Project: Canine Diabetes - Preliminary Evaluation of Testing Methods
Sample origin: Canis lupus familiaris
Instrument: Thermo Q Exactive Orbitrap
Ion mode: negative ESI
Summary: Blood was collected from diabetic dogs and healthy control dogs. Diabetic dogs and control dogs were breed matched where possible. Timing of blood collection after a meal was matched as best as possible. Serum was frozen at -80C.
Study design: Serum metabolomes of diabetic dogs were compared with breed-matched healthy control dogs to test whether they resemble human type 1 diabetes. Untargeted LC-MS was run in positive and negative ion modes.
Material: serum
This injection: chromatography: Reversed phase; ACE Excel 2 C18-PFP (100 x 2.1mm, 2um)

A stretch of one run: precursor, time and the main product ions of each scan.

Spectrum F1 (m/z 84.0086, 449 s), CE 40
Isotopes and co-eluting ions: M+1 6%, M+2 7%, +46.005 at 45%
Product m/z = 57.9929 68.0013
Relative = 94.7 100.0

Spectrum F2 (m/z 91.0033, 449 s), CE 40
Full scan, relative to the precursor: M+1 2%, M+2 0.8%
Product m/z = 59.5432 76.8701
Relative = 92.1 100.0

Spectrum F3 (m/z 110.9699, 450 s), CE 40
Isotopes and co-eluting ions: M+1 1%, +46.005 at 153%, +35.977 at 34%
Product m/z = 61.9875 66.0842 68.0137 79.0738 92.0806
Relative = 26.6 20.3 100.0 22.2 22.8

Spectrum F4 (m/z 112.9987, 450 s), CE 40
Product m/z = 68.9952
Relative = 100.0

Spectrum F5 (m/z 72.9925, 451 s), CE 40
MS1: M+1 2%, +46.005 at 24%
Product m/z = 51.4954 53.9634 60.3623 72.9926
Relative = 4.2 4.1 4.4 100.0

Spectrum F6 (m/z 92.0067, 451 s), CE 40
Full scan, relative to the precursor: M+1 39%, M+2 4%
Product m/z = 65.0139
Relative = 100.0

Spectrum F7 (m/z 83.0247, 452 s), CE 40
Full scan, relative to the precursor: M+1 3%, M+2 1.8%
Product m/z = 68.0009 83.0246
Relative = 1.7 100.0

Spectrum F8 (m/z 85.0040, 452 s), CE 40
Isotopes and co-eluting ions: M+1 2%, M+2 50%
Product m/z = 57.9928 85.0039
Relative = 5.6 100.0

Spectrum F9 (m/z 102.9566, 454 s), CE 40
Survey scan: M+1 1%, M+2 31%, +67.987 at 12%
Product m/z = 50.9991 57.0338 59.0133 74.9615 86.8980
Relative = 3.3 4.8 100.0 15.6 2.7

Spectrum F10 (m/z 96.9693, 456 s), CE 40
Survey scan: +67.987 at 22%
Product m/z = 78.9585 96.9691
Relative = 100.0 16.0

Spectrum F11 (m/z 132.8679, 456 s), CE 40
Product m/z = 59.0132 60.0093 61.0096 71.0134 78.9585 87.0084 96.9694 103.9919 132.8679
Relative = 1.6 1.0 1.5 1.5 2.1 1.5 2.6 1.1 100.0

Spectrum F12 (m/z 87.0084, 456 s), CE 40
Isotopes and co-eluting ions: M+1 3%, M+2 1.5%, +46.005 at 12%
Product m/z = 86.0075 87.0084
Relative = 8.8 100.0

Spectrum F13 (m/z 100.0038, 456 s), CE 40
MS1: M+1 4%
Product m/z = 72.9927 100.0037
Relative = 100.0 23.3

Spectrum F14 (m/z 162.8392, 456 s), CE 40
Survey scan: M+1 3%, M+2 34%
Product m/z = 59.0133 85.9546 118.9927 121.0518 121.0726 149.0950 162.8393
Relative = 10.6 9.0 100.0 12.9 11.4 10.3 69.2

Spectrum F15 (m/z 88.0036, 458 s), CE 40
Product m/z = 56.7314 60.9925 65.4936 68.6417 70.5781 88.0037
Relative = 4.7 100.0 5.0 5.4 5.8 37.0

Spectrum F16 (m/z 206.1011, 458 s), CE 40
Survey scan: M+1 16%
Product m/z = 73.0147 75.0305 116.0508 117.0552 132.0789 144.0791 145.0850 162.1117 188.0684 206.1018
Relative = 13.9 45.8 100.0 3.2 2.7 5.2 22.8 8.7 2.8 45.9

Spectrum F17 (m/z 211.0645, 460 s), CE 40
Product m/z = 69.0344 96.9599 130.0877 191.8062
Relative = 13.7 100.0 17.8 16.1

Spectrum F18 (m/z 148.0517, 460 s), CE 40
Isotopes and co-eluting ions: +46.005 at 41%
Product m/z = 109.6301 110.5150 120.9542
Relative = 67.9 57.9 100.0

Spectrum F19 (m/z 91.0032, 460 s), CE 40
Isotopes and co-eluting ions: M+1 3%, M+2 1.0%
Product m/z = 63.1708 75.2764 87.4786
Relative = 81.0 100.0 85.3

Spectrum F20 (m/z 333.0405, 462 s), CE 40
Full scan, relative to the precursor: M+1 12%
Product m/z = 54.2118 130.0664 132.1877 142.8025 145.9330 165.4284 175.0208 176.3745 266.3813 277.5450
Relative = 23.3 100.0 24.6 23.2 22.9 23.2 24.7 23.6 23.2 24.3

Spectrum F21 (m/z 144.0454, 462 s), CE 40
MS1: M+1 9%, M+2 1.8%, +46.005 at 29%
Product m/z = 144.0459
Relative = 100.0

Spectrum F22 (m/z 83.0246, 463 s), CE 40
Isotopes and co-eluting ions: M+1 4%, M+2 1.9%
Product m/z = 68.0009 83.0246
Relative = 2.0 100.0

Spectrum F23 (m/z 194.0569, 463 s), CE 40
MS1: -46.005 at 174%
Product m/z = 51.0591 60.5335 83.7149 93.8204
Relative = 100.0 93.4 91.7 92.6

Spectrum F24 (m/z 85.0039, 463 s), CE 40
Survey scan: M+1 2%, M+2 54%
Product m/z = 57.0338 57.9928 85.0039
Relative = 0.9 6.0 100.0

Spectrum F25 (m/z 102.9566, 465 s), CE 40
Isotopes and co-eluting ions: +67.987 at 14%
Product m/z = 59.0131 74.9614 76.0367
Relative = 100.0 15.9 3.2

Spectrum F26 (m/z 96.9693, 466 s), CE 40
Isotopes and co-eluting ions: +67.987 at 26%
Product m/z = 78.9585 96.9691
Relative = 100.0 16.6

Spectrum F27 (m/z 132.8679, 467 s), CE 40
Product m/z = 51.9505 52.0242 71.0133 86.0691 96.9695 132.8680
Relative = 1.1 1.1 2.8 5.4 4.8 100.0

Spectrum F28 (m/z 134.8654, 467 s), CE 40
Product m/z = 133.9958 134.8657
Relative = 1.2 100.0

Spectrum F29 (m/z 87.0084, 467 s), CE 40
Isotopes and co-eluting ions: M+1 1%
Product m/z = 56.9616 62.0312 87.0084
Relative = 6.7 5.6 100.0

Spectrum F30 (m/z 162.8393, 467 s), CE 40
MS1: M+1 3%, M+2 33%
Product m/z = 60.9807 118.9930 121.0520 162.8390
Relative = 1.8 17.3 2.0 100.0

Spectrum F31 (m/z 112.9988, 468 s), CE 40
Product m/z = 68.9952
Relative = 100.0

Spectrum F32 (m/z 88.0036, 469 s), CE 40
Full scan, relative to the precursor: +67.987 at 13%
Product m/z = 60.9924 88.0035
Relative = 100.0 49.0

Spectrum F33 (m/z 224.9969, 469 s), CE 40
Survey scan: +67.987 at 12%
Product m/z = 59.0133 71.0133 88.9879 89.0241 96.9598 167.0384
Relative = 22.1 12.7 2.1 10.8 57.7 100.0

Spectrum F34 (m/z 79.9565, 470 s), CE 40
Product m/z = 54.2831 79.9573
Relative = 20.1 100.0

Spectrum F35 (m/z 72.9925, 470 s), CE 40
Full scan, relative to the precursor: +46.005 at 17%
Product m/z = 60.7907 72.9925
Relative = 5.7 100.0

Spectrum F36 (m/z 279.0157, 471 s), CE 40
Product m/z = 65.6623 101.2235 103.8537 110.2007 126.5359 137.3772 167.0376
Relative = 65.2 48.2 55.0 62.4 59.1 56.9 100.0

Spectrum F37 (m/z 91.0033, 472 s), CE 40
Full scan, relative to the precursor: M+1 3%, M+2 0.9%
Product m/z = 65.0141 84.1429
Relative = 100.0 73.4

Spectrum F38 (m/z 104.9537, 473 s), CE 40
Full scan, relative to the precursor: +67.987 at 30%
Product m/z = 51.5233 53.1893 57.0291 77.4981 77.6702 79.6124 80.3088
Relative = 90.2 83.2 100.0 82.1 96.7 91.9 81.9

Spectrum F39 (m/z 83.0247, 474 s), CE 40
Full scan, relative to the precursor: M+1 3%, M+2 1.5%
Product m/z = 68.0011 83.0247
Relative = 1.8 100.0

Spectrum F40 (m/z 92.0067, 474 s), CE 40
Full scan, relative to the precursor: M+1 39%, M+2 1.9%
Product m/z = 65.0139
Relative = 100.0

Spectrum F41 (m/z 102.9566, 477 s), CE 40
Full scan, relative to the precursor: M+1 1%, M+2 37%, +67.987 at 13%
Product m/z = 55.8993 57.0338 59.0131 61.9880 74.9614 75.0083
Relative = 5.9 7.1 100.0 9.8 13.6 7.5

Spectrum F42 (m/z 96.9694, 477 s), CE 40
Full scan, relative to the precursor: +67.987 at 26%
Product m/z = 78.9585 96.9694
Relative = 100.0 17.7

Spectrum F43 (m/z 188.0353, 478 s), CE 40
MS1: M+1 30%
Product m/z = 56.9880 59.0131 100.9533 105.8987 144.0456 144.9231
Relative = 8.9 18.7 37.8 9.6 100.0 20.2

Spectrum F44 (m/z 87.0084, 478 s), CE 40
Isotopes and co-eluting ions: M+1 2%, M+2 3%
Product m/z = 50.4729 61.4054 65.1551 80.1664 84.7451 87.0083
Relative = 5.7 5.4 5.9 5.6 6.3 100.0

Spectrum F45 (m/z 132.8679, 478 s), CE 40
Product m/z = 64.0542 69.0343 78.9587 85.0654 86.0689 96.9697 132.8680
Relative = 1.5 1.4 2.3 10.1 23.3 6.0 100.0

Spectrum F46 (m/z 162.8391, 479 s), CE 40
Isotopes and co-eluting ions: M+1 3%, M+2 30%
Product m/z = 118.9929 121.0524 137.9057 162.8390
Relative = 24.2 4.1 2.4 100.0

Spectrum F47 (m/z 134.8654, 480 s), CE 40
Product m/z = 62.9770 78.9586 96.9694 134.8656
Relative = 1.1 2.1 1.8 100.0

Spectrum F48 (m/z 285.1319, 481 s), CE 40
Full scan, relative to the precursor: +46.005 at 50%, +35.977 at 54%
Product m/z = 53.7550 58.7638 59.7717 63.7626 106.4438 126.1820 131.0719 144.1651 155.4240
Relative = 80.8 99.7 88.0 83.6 83.1 100.0 96.2 91.7 93.9

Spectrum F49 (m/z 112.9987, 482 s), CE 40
Product m/z = 68.9952
Relative = 100.0

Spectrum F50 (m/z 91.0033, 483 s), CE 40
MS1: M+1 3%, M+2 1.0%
Product m/z = 74.3601 85.8718
Relative = 93.7 100.0

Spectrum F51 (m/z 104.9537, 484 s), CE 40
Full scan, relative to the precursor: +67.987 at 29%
Product m/z = 50.1833 53.7389 65.9245 76.9580 82.7437
Relative = 90.3 93.9 84.9 83.0 100.0

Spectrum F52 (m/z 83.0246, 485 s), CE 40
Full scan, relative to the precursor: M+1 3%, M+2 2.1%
Product m/z = 68.0010 83.0246
Relative = 1.8 100.0

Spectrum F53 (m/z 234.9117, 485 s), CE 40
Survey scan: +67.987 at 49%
Product m/z = 60.2109 77.8128 96.9600 126.6187 138.9296 227.2918
Relative = 43.4 43.2 92.5 43.9 100.0 50.9

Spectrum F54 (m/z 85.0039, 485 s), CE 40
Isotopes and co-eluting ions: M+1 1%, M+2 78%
Product m/z = 57.9927 85.0038
Relative = 6.7 100.0

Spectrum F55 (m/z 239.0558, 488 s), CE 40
Product m/z = 59.0132 92.0818 102.9566 122.8794 129.9694
Relative = 100.0 87.2 93.8 59.7 63.3

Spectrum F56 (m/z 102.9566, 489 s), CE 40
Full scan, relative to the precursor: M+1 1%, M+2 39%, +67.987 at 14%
Product m/z = 57.0336 59.0132 61.9879 74.9612 80.9553
Relative = 3.8 100.0 7.4 9.0 5.3

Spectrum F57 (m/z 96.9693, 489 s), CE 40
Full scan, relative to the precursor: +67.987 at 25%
Product m/z = 78.9585 96.9691
Relative = 100.0 17.2

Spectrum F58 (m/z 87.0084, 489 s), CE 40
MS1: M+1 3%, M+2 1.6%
Product m/z = 61.0772 70.4866 83.3055 87.0084
Relative = 5.3 5.7 6.4 100.0

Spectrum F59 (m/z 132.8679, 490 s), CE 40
Product m/z = 63.8910 71.0132 78.9585 96.9695 132.8680
Relative = 1.4 1.5 1.6 8.3 100.0

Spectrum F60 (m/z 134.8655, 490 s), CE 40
Product m/z = 71.0813 96.9698 121.9233 134.8656
Relative = 1.2 1.8 1.4 100.0
